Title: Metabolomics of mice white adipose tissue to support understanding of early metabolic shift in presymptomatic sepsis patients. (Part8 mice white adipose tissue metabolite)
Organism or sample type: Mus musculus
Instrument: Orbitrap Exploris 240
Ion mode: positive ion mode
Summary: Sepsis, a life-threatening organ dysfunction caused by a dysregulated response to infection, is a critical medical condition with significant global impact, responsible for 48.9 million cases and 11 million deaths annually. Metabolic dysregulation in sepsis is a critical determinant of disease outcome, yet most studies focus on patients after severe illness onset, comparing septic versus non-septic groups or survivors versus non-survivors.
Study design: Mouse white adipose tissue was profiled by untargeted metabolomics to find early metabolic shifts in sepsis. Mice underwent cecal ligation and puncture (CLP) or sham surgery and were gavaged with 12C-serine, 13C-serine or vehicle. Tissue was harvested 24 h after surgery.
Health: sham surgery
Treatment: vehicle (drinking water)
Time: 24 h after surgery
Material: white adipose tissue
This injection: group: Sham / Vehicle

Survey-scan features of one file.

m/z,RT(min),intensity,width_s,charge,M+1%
199.126,12.91,6.4e4,28,-,-
513.322,12.92,9.3e4,41,-,-
491.309,12.92,9.0e4,11,-,-
135.102,12.92,7.2e4,4,-,-
331.889,12.92,7.0e4,12,-,-
199.133,12.92,6.4e4,9,-,-
452.394,12.93,3.2e5,12,1,33
304.261,12.93,2.6e5,7,-,-
784.585,12.93,9.3e4,11,-,-
144.066,12.93,8.4e4,111,-,-
197.117,12.93,6.8e4,31,-,-
408.368,12.94,1.6e5,14,-,-
246.178,12.94,6.7e4,29,-,-
619.527,12.95,9.0e4,107,-,-
213.185,12.96,6.9e4,3,-,-
109.065,12.97,7.6e4,67,-,-
760.463,12.97,7.1e4,6,-,-
573.358,12.97,6.8e4,5,-,-
628.500,12.98,1.7e5,7,1,52
564.359,12.98,1.0e5,69,-,-
409.252,12.98,9.8e4,6,-,-
570.457,12.98,8.9e4,109,-,-
230.183,12.98,8.0e4,7,-,-
361.222,12.98,7.3e4,13,-,-
362.327,12.99,7.7e5,7,1,24
808.577,12.99,1.4e5,41,-,-
565.855,12.99,9.5e4,25,-,-
85.101,12.99,9.3e4,41,-,-
315.253,12.99,9.1e4,53,-,-
469.296,12.99,9.1e4,10,-,-
804.489,12.99,7.9e4,32,-,-
187.133,12.99,7.3e4,29,-,-
379.263,13.00,3.1e5,8,-,-
431.209,13.00,1.8e5,5,-,-
371.296,13.00,1.2e5,6,-,-
88.022,13.00,1.1e5,59,-,-
213.159,13.00,9.8e4,3,-,-
378.266,13.00,9.7e4,7,-,-
279.232,13.00,7.4e4,33,-,-
106.086,13.00,6.2e4,20,-,-
388.323,13.02,4.0e5,7,1,21
691.530,13.02,3.0e5,4,1,42
357.280,13.02,2.7e5,6,-,-
686.576,13.02,2.6e5,4,1,48
257.247,13.02,2.3e5,7,-,-
393.278,13.02,2.1e5,6,-,-
557.348,13.02,1.1e5,13,-,-
75.950,13.02,1.1e5,4,-,-
271.263,13.02,9.8e4,6,-,-
453.191,13.02,8.4e4,6,-,-
133.962,13.02,7.1e4,3,-,-
532.711,13.02,7.0e4,7,-,-
192.008,13.02,6.9e4,13,-,-
133.959,13.02,6.4e4,8,-,-
373.311,13.03,2.0e5,7,-,-
397.272,13.03,1.3e5,15,-,-
387.326,13.03,1.1e5,5,-,-
67.054,13.03,9.3e4,13,-,-
454.767,13.03,9.3e4,11,-,-
535.335,13.03,8.7e4,21,-,-
137.132,13.03,8.0e4,5,-,-
111.080,13.03,7.7e4,24,-,-
556.442,13.03,7.0e4,7,-,-
97.101,13.04,1.3e5,11,-,-
760.581,13.04,1.2e5,9,-,-
477.301,13.04,1.1e5,18,-,-
394.281,13.04,1.0e5,8,-,-
395.237,13.04,9.3e4,7,-,-
334.293,13.04,9.1e4,3,-,-
139.075,13.04,7.9e4,91,-,-
806.569,13.05,6.2e5,76,1,55
270.279,13.05,1.6e5,9,-,-
585.476,13.05,9.2e4,3,-,-
253.180,13.05,9.2e4,36,-,-
197.154,13.05,7.8e4,54,-,-
70.073,13.05,7.5e4,28,-,-
297.242,13.05,6.8e4,5,-,-
288.290,13.06,8.9e4,17,-,-
152.969,13.06,7.0e4,18,-,-
218.212,13.06,6.2e4,8,-,-
716.552,13.07,9.8e4,7,-,-
197.117,13.07,7.3e4,53,-,-
336.326,13.07,6.9e4,9,-,-
521.829,13.08,8.0e4,8,-,-
541.450,13.08,6.7e4,6,-,-
157.084,13.08,6.3e4,8,-,-
89.964,13.09,6.9e4,5,-,-
337.932,13.09,6.7e4,11,-,-
185.154,13.09,6.7e4,54,-,-
135.080,13.09,6.6e4,7,-,-
154.123,13.10,6.9e4,9,-,-
631.393,13.11,8.4e4,7,-,-
369.384,13.11,7.8e4,21,-,-
804.490,13.11,6.9e4,3,-,-
190.988,13.13,7.8e4,111,-,-
172.170,13.13,6.9e4,15,-,-
694.496,13.14,8.5e4,7,-,-
503.799,13.14,7.8e4,9,-,-
672.526,13.15,1.4e5,13,-,-
199.133,13.15,7.7e4,16,-,-
350.326,13.16,7.5e4,59,-,-
496.421,13.17,2.6e5,7,1,33
87.084,13.17,2.3e5,20,-,-
415.211,13.17,8.0e4,65,-,-
183.174,13.18,8.0e4,72,-,-
467.301,13.18,7.0e4,8,-,-
243.195,13.19,8.3e4,15,-,-
528.768,13.19,7.0e4,26,-,-
551.345,13.19,6.6e4,15,-,-
184.144,13.19,6.2e4,3,-,-
359.243,13.20,7.5e4,60,-,-
184.133,13.20,7.3e4,7,-,-
573.358,13.20,7.2e4,9,-,-
106.086,13.20,6.9e4,14,-,-
659.481,13.20,6.2e4,3,-,-
595.371,13.21,7.9e4,11,-,-
628.499,13.22,2.0e5,9,1,32
113.096,13.22,7.9e4,62,-,-
439.379,13.22,7.4e4,9,-,-
452.395,13.23,1.9e5,8,1,36
114.055,13.23,6.4e4,11,-,-
111.080,13.25,7.5e4,51,-,-
431.777,13.25,6.7e4,16,-,-
313.310,13.25,6.5e4,28,-,-
584.473,13.26,2.8e5,10,-,-
135.102,13.26,6.1e4,7,-,-
144.066,13.27,8.0e4,50,-,-
163.075,13.27,7.5e4,30,-,-
557.348,13.27,7.4e4,13,-,-
470.812,13.28,7.4e4,15,-,-
103.075,13.28,6.8e4,5,-,-
343.296,13.28,6.4e4,5,-,-
608.385,13.28,6.3e4,9,-,-
585.477,13.29,9.5e4,9,-,-
135.117,13.29,7.9e4,27,-,-
296.899,13.30,8.1e4,194,-,-
446.802,13.30,7.2e4,21,-,-
518.812,13.30,7.1e4,18,-,-
579.361,13.30,6.8e4,13,-,-
193.970,13.31,7.8e4,40,-,-
434.852,13.31,7.3e4,23,-,-
229.143,13.31,7.2e4,5,-,-
119.086,13.31,6.7e4,7,-,-
241.143,13.31,6.5e4,5,-,-
628.380,13.31,6.3e4,4,-,-
540.447,13.32,2.7e5,11,1,34
694.496,13.32,9.7e4,39,-,-
503.799,13.32,7.9e4,5,-,-
246.862,13.32,6.8e4,17,-,-
103.050,13.32,6.5e4,26,-,-
423.275,13.32,6.4e4,13,-,-
380.301,13.32,6.3e4,7,-,-
477.301,13.33,9.7e4,34,-,-
656.495,13.33,7.4e4,6,-,-
297.242,13.33,7.1e4,13,-,-
361.222,13.33,7.0e4,26,-,-
365.303,13.33,6.7e4,23,-,-
215.164,13.33,6.6e4,3,-,-
253.946,13.35,6.3e4,17,-,-
331.889,13.36,7.6e4,35,-,-
196.126,13.36,6.7e4,8,-,-
153.127,13.36,6.5e4,10,-,-
109.065,13.37,8.1e4,6,-,-
193.159,13.37,6.7e4,7,-,-
481.890,13.37,6.4e4,5,-,-
491.309,13.38,8.5e4,30,-,-
207.174,13.39,6.2e4,8,-,-
237.185,13.40,6.8e4,47,-,-
148.977,13.40,6.8e4,14,-,-
453.398,13.40,6.5e4,7,-,-
343.296,13.40,6.5e4,3,-,-
496.421,13.41,2.8e5,10,1,26
380.337,13.41,6.5e4,31,-,-
612.468,13.42,1.0e5,14,-,-
521.828,13.42,7.6e4,16,-,-
452.395,13.43,2.1e5,11,-,-
125.032,13.43,7.3e4,36,-,-
489.315,13.43,6.3e4,12,-,-
313.177,13.44,6.9e4,3,-,-
408.368,13.45,1.3e5,12,-,-
503.799,13.45,6.6e4,9,-,-
573.358,13.47,6.3e4,11,-,-
172.170,13.48,6.8e4,14,-,-
518.813,13.48,6.8e4,11,-,-
225.185,13.48,6.4e4,18,-,-
653.407,13.48,6.3e4,11,-,-
440.268,13.48,6.2e4,5,-,-
579.362,13.49,7.5e4,4,-,-
609.881,13.49,6.6e4,7,-,-
422.311,13.49,6.2e4,20,-,-
207.159,13.49,6.2e4,30,-,-
213.160,13.50,8.8e4,34,-,-
568.442,13.52,1.1e5,16,-,-
428.393,13.52,7.0e4,3,-,-
206.988,13.53,6.3e4,17,-,-
624.236,13.54,8.0e4,62,-,-
565.855,13.54,7.8e4,10,-,-
469.295,13.54,7.5e4,19,-,-
152.969,13.54,7.4e4,36,-,-
67.054,13.54,7.1e4,35,-,-
